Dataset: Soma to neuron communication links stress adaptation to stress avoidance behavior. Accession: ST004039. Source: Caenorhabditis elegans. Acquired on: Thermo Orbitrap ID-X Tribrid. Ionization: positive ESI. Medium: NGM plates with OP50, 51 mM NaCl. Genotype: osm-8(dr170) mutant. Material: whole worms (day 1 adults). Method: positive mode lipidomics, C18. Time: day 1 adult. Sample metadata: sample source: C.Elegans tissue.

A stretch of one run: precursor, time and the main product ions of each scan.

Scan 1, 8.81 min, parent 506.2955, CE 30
> 88.1120:100
> 97.0649:59
> 142.0616:37
> 283.3531:38

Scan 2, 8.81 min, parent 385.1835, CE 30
> 53.0659:91
> 88.1123:93
> 97.0650:100
> 109.0652:91
> 297.1923:89

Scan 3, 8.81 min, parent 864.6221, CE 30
> 184.0524:4
> 184.0732:100
> 806.5663:5

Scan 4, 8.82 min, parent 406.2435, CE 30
> 58.9858:57
> 65.9317:59
> 88.1118:100
> 97.0647:69
> 263.7635:59
> 401.2418:70

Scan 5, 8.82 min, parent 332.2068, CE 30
> 64.9662:72
> 88.1117:99
> 169.0862:100
> 188.9794:68

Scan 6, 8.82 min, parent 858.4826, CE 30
> 102.0915:99
> 119.0857:84
> 123.1171:100
> 166.1595:47
> 184.0739:74
> 202.1074:100
> 216.1232:98
> 285.1819:84
> 325.7230:44
> 485.2859:54

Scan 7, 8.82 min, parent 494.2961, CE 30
> 67.0105:82
> 82.9297:84
> 138.1746:89
> 188.9019:77
> 256.8093:100
> 429.1483:84

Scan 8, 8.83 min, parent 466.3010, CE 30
> 52.6243:90
> 60.3923:94
> 91.3721:87
> 102.4652:90
> 133.6032:100

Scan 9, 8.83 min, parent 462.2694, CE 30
> 53.9277:86
> 88.1120:87
> 115.9127:70
> 123.0800:100
> 237.9281:64

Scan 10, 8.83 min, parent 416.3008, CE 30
> 88.1122:100
> 231.2948:41
> 341.1786:54
> 384.4536:45

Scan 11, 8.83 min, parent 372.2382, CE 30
> 50.7867:41
> 88.1119:100
> 126.7393:49
> 198.3810:53
> 217.5144:44
> 269.3431:47

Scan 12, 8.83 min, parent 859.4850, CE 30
> 102.0913:90
> 123.1173:100
> 166.1591:53
> 202.1077:91
> 216.1236:67
> 284.1873:42
> 285.1812:50
> 485.2837:42
> 650.4328:33
> 663.1090:31

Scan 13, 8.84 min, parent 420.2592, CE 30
> 111.8490:93
> 159.1705:81
> 300.9941:85
> 394.4712:100

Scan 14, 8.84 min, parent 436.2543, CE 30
> 68.0926:14
> 139.1496:17
> 139.1648:16
> 149.0228:100
> 167.0337:30
> 380.6732:16

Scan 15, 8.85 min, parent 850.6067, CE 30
> 146.9816:31
> 184.0730:100
> 185.0775:22
> 186.0785:8
> 484.9930:5
> 669.4852:45
> 670.4897:6
> 754.4036:6
> 793.4877:13
> 794.5653:8

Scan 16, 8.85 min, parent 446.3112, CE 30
> 88.1116:100
> 104.8723:49
> 111.0797:50
> 129.0504:53

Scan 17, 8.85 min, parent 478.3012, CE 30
> 57.0365:25
> 70.0979:24
> 88.1121:100
> 154.0477:22
> 170.0737:21
> 249.0379:21
> 278.1331:21
> 299.0974:23

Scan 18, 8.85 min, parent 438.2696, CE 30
> 50.8846:65
> 53.5467:70
> 88.7806:74
> 133.0870:83
> 147.5370:80
> 235.0436:77
> 239.1507:100

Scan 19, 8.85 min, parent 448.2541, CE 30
> 88.1120:100
> 99.0446:27
> 128.0295:30
> 237.8225:24

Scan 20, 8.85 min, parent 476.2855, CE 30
> 97.0648:100
> 123.9153:87
> 127.1292:97
> 170.1008:92
> 189.2257:89
> 240.8007:83
> 244.9521:89

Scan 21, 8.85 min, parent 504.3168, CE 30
> 59.3393:79
> 73.4827:75
> 88.1120:100
> 114.4952:87
> 115.2433:87
> 228.6039:78

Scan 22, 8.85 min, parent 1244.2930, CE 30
> 145.0488:23
> 166.1595:76
> 184.1706:48
> 238.0961:24
> 285.1822:30
> 1075.2147:25
> 1103.9568:25
> 1225.8005:100
> 1226.3124:60
> 1226.7759:23

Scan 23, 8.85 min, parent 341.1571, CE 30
> 66.7929:87
> 134.2645:92
> 140.5941:80
> 215.6465:84
> 215.7694:89
> 268.5679:100
> 334.3896:100

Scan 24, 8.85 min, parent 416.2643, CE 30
> 88.1120:100
> 150.9312:40
> 229.8690:39
> 338.3406:36
> 341.1793:48

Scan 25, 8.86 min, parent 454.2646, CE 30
> 51.4297:88
> 65.5377:78
> 70.5198:79
> 71.1186:77
> 100.6453:100
> 132.2197:84
> 176.1619:86

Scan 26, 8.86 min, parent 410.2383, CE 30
> 59.5381:100
> 87.8064:84
> 94.3757:87
> 108.0851:87
> 139.2935:94
> 161.6490:93
> 229.1898:94
> 231.0974:93

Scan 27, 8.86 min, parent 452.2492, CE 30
> 89.0595:100
> 133.0863:74
> 345.3913:89
> 345.9510:71

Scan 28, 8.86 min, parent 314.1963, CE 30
> 105.2537:84
> 115.7565:98
> 160.1742:91
> 163.6775:84
> 283.1518:100
> 285.1808:98

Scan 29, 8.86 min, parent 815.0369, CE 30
> 86.0963:23
> 146.9817:67
> 184.0732:17
> 325.2735:9
> 487.2209:4
> 609.4885:9
> 631.4695:100
> 632.4733:43
> 755.4621:27
> 756.4660:13

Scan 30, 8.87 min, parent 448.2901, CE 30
> 88.1121:100
> 90.1495:25
> 99.0447:22
> 167.1707:25
> 196.5936:21

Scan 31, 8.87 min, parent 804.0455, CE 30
> 86.0965:12
> 146.9816:21
> 184.0733:100
> 185.0777:4
> 524.3166:6
> 620.4744:14
> 631.4748:11
> 632.4702:6
> 755.4518:4

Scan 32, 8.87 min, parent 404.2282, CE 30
> 72.6439:36
> 88.1120:100
> 107.1344:46
> 137.6374:35
> 213.3533:36
> 223.7563:37
> 261.4902:38
> 335.5757:40

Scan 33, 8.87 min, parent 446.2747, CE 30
> 66.2644:34
> 78.4678:35
> 88.1120:100
> 102.1276:42
> 300.4677:39

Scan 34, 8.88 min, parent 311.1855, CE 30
> 76.9965:92
> 136.8262:98
> 149.1323:100

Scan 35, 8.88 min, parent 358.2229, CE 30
> 52.2465:57
> 74.6332:58
> 76.1400:68
> 88.1119:100
> 88.6645:61
> 111.3353:63
> 229.1683:52
> 247.3811:69
> 267.9376:61
> 333.4218:73

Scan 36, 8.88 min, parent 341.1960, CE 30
> 52.5894:89
> 80.5651:100
> 136.1058:91
> 136.8291:80
> 165.8505:88

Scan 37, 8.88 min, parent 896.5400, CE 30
> 146.9821:30
> 184.0741:17
> 433.2357:19
> 631.4711:100
> 632.4714:13
> 646.1486:12
> 713.4741:13
> 755.4646:38
> 814.5433:40

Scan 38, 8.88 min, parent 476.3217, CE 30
> 65.5942:82
> 71.3827:89
> 81.0099:95
> 81.6352:86
> 201.8045:99
> 212.5239:100

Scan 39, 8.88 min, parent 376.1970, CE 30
> 55.8425:66
> 66.3569:70
> 88.1119:100
> 94.4245:78

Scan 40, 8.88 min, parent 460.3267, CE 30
> 86.6032:74
> 88.1120:79
> 159.0654:89
> 223.3921:64
> 383.3143:100

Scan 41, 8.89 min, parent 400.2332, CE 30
> 64.9549:43
> 87.1455:50
> 88.1118:100
> 213.9119:49
> 231.6415:48
> 237.4791:66

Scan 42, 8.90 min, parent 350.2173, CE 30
> 60.5245:89
> 278.7684:100

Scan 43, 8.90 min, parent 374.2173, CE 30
> 50.1922:64
> 60.3096:53
> 66.1946:50
> 71.1410:53
> 80.0209:63
> 82.6982:54
> 88.1120:100
> 148.7856:53
> 291.6144:59
> 353.8559:60

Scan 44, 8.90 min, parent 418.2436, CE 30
> 59.0605:100
> 74.8185:73
> 88.1124:95
> 97.4396:74
> 142.9278:80
> 213.4784:81

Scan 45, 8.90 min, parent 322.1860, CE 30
> 50.3792:100
> 53.1585:81
> 123.9312:87
> 188.5904:92
> 192.1496:86
> 216.1120:88

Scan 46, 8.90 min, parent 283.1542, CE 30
> 59.9567:88
> 62.8442:82
> 62.9940:86
> 111.6430:100
> 141.3027:84
> 209.3742:80
> 225.1900:83

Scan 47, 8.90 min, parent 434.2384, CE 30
> 88.1117:100
> 97.0648:69
> 116.9937:56
> 117.0064:51
> 182.0766:51
> 220.1726:53
> 342.2738:56

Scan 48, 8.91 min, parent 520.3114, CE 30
> 88.1120:100
> 325.3260:48
> 353.3531:47
> 385.2250:49
> 407.8509:49

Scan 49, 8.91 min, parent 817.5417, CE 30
> 86.0966:8
> 146.9822:6
> 184.0733:100
> 633.4788:6
> 634.4810:6

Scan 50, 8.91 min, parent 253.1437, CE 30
> 50.8812:79
> 52.3009:82
> 55.5278:75
> 56.9097:91
> 57.3358:77
> 60.2432:71
> 64.3613:83
> 86.8883:78
> 115.0752:100
> 185.7298:97

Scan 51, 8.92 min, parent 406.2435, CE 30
> 77.0912:48
> 80.6473:56
> 80.6629:53
> 84.2082:47
> 88.1124:100
> 167.3628:50
> 187.8645:49

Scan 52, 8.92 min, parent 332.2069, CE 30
> 70.4606:44
> 85.9614:46
> 88.1123:100
> 92.3222:43
> 112.8316:47
> 157.3417:46
> 237.1126:53

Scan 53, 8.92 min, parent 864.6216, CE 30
> 110.9364:20
> 184.0741:100
> 292.0535:23
> 315.9599:20
> 540.0031:29
> 573.4617:25
> 618.3846:22

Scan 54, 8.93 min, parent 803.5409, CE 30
> 86.0964:22
> 146.9823:42
> 184.0731:100
> 491.0491:9
> 619.4681:21
> 620.4726:49
> 673.2549:10
> 744.4576:12

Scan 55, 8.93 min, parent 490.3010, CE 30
> 88.1120:100
> 114.1141:22
> 230.8337:26
> 305.9051:21

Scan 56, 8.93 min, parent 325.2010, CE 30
> 95.0336:88
> 101.9828:75
> 121.1008:71
> 123.0800:100
> 137.8393:88

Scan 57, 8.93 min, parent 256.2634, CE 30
> 55.3774:15
> 71.9244:16
> 161.4774:20
> 256.2643:100

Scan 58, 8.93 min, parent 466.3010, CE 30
> 71.4335:87
> 86.4939:100
> 102.3383:80
> 103.4723:81
> 209.6633:91
> 440.7182:96

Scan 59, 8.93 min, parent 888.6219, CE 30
> 163.0361:20
> 184.0741:100
> 194.1148:20
> 346.2440:23
> 437.4284:26

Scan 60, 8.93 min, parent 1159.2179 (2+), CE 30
> 166.1586:42
> 216.1239:29
> 285.1817:13
> 367.2604:19
> 1140.7318:66
> 1141.2299:100
> 1141.7280:63
> 1142.2350:12
> 2115.3013:18
> 2116.3025:22

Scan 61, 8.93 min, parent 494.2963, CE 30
> 76.0296:82
> 82.0970:97
> 83.9562:77
> 245.3018:100

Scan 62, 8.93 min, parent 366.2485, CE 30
> 66.4094:80
> 88.1119:100
> 163.5727:84
> 170.5247:72

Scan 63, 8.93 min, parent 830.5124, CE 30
> 184.0733:100

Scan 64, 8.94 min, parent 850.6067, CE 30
> 98.8895:8
> 184.0730:100
> 221.9642:9
> 255.8951:9
> 354.2072:8
> 447.3127:8
> 461.4599:7
> 493.6964:7
> 744.6238:11

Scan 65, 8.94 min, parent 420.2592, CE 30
> 55.1920:100
> 57.9463:80
> 74.0963:100
> 84.7805:82
> 88.5308:88
> 103.8308:85
> 159.0957:76

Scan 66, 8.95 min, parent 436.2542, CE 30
> 97.0648:12
> 143.1051:12
> 149.0234:100
> 167.0337:23
> 167.8699:10

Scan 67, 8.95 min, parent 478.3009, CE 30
> 88.1119:100
> 97.0653:15
> 405.4795:11
> 471.8805:11

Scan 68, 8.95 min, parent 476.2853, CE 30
> 59.0605:85
> 88.1121:100
> 92.9433:57
> 102.1284:49
> 125.8874:49
> 145.8946:54

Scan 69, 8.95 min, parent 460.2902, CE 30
> 59.0600:39
> 66.9577:28
> 82.0218:29
> 88.1119:76
> 102.1272:39
> 111.0897:31
> 119.0856:50
> 121.1011:31
> 159.0655:100
> 383.3136:66

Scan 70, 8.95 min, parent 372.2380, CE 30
> 88.1119:100
> 93.1238:22
> 102.1276:33
> 235.2126:22

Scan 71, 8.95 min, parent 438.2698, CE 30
> 89.0594:100
> 239.1492:92
> 334.9803:71
> 356.3094:85

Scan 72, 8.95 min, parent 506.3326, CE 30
> 59.0602:28
> 88.1121:100
> 97.0646:33
> 239.7597:26

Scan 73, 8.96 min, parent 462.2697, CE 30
> 88.1120:100
> 99.0438:41
> 102.1276:56
> 333.6733:35
> 338.6939:39

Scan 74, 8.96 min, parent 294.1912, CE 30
> 67.7585:93
> 104.6185:100
> 108.6167:87

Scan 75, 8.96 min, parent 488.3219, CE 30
> 70.0175:29
> 88.1120:100
> 102.1283:29
> 187.8764:29

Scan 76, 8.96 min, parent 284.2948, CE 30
> 58.0812:24
> 197.0966:26
> 223.2475:23
> 224.2558:25
> 284.2946:100

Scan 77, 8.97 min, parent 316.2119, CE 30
> 59.4685:55
> 88.1115:92
> 102.0912:55
> 119.7593:54
> 316.2134:100

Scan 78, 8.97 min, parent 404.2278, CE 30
> 88.1122:100
> 99.0436:47
> 113.0603:50
> 137.9798:38
> 254.9057:44
> 379.6615:43

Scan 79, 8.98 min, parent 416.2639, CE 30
> 53.8933:26
> 88.1121:100
> 99.0442:34
> 119.0849:29
> 186.2337:30
> 319.2150:28
> 330.7256:28
> 383.0756:28

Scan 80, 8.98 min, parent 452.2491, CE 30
> 53.0424:52
> 133.0863:100
> 210.9326:48
> 242.9623:63
> 319.9126:45

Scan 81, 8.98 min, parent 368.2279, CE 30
> 57.8485:80
> 58.5558:94
> 65.9725:100
> 158.2850:92
> 272.8589:99

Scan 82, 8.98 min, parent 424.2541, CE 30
> 88.3696:96
> 92.3879:75
> 103.2833:100

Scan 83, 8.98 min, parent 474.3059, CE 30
> 59.0602:27
> 68.4699:25
> 78.2518:24
> 79.3140:28
> 85.8552:29
> 88.1120:100
> 198.5198:27

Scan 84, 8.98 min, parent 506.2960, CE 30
> 55.5097:22
> 63.4950:25
> 76.5603:24
> 88.1121:100
> 157.0864:24
> 157.7501:24
> 286.7973:25

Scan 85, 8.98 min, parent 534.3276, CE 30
> 58.0056:67
> 59.0602:89
> 88.1126:100
> 408.4036:63

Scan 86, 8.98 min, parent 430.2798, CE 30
> 79.9081:22
> 88.1123:100
> 118.4447:19
> 124.8639:20
> 193.3310:25
> 244.3865:23

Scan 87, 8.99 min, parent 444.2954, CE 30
> 57.0193:49
> 62.3407:45
> 88.1120:100
> 137.0947:50
> 143.6592:53

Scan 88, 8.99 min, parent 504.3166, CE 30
> 59.0603:41
> 88.1119:100
> 128.0771:29
> 134.1205:33
> 193.0068:33
> 274.1781:36
> 352.1757:36
> 454.6800:32

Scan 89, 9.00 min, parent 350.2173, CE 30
> 50.4749:100
> 60.4539:94
> 151.9618:93
> 153.5432:89

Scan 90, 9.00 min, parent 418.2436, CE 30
> 74.0962:56
> 88.1119:100
> 102.1274:40
> 179.8814:29
> 330.2335:28
> 343.9809:33

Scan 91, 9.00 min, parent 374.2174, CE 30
> 72.0759:27
> 74.0960:30
> 88.1120:100
> 91.9854:23

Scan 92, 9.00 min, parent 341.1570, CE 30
> 55.4908:88
> 94.1086:83
> 101.0513:84
> 164.7023:100
> 221.4809:88
> 234.6107:74
> 324.9996:87

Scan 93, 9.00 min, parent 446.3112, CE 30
> 55.8746:20
> 62.4376:19
> 74.0965:21
> 88.1116:100
> 102.8921:19
> 113.7777:29

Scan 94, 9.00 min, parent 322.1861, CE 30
> 52.1060:100
> 75.2531:96
> 184.3605:87
> 286.2451:92

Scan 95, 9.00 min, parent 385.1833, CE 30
> 71.9910:42
> 88.1120:85
> 97.0647:100
> 109.0654:43
> 123.0412:51
> 201.0095:53
> 301.7244:43

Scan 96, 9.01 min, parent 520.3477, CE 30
> 88.1122:100
> 283.9731:36
> 300.7573:36
> 424.9724:34

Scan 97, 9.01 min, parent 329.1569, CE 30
> 59.0602:100
> 123.0800:95
> 141.8936:92
> 196.9678:81

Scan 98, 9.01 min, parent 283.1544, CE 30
> 64.2704:45
> 72.8138:58
> 91.6498:47
> 104.9923:100
> 250.1430:50

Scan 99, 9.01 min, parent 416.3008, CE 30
> 59.0604:42
> 88.1120:100
> 102.1276:27

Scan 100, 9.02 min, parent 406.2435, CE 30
> 88.1119:100
> 101.0607:41
> 311.7818:36
> 332.2013:36

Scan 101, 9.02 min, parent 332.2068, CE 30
> 59.0604:57
> 67.0393:43
> 88.1118:100
> 113.0599:56
> 273.0025:48

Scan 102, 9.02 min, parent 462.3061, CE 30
> 59.0606:42
> 88.1121:100
> 97.0643:37
> 102.1276:71

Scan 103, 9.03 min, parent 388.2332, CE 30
> 50.2017:16
> 63.9292:16
> 88.1120:100
> 94.5897:16
> 127.4580:16
> 370.0596:16

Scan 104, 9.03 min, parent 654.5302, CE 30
> 81.0705:10
> 102.0913:30
> 123.1168:32
> 440.4086:97
> 654.5300:100

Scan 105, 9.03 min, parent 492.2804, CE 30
> 59.0603:75
> 81.0932:28
> 88.1119:59
> 96.9384:31
> 102.1277:100
> 122.8796:29
> 320.8379:33

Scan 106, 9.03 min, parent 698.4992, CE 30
> 85.8695:35
> 94.0511:35
> 119.0854:100
> 149.1286:37
> 158.0989:34
> 377.9501:38

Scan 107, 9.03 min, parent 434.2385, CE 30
> 59.0604:38
> 74.0966:68
> 88.1121:100
> 99.0727:38
> 222.7801:38

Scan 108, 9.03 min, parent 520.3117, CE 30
> 55.3517:46
> 88.1120:100

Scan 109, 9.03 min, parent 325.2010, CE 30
> 97.3701:100
> 120.8675:98
> 142.7086:94
> 273.1332:95

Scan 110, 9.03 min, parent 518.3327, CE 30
> 59.0603:67
> 59.0703:39
> 88.1119:100
> 97.0645:45
> 102.1281:71
> 181.9299:36
> 388.9007:37

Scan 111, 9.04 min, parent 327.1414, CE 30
> 57.8358:100
> 69.2800:83
> 77.3427:68
> 86.8257:74

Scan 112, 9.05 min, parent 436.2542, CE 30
> 57.0700:13
> 113.0606:8
> 149.0231:100
> 167.0336:21
> 300.6932:8

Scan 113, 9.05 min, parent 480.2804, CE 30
> 80.4546:37
> 88.1118:100
> 104.4703:40
> 169.0844:43
> 207.1731:42

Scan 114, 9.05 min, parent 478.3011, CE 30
> 88.1121:100
> 121.1023:10
> 262.1452:9
> 308.8873:9
> 385.2608:9
> 424.2703:12

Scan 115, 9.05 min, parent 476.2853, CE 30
> 59.0603:45
> 74.0965:53
> 88.1122:100
> 97.0647:44
> 113.0600:34
> 123.8454:31
> 299.2515:33

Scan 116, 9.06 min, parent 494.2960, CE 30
> 213.7510:90
> 301.0820:85
> 372.8773:100

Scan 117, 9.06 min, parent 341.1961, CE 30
> 87.6589:85
> 88.1116:100
> 121.9947:79

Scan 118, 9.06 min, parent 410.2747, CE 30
> 67.8881:79
> 126.1282:100
> 202.8495:83
> 289.6854:96
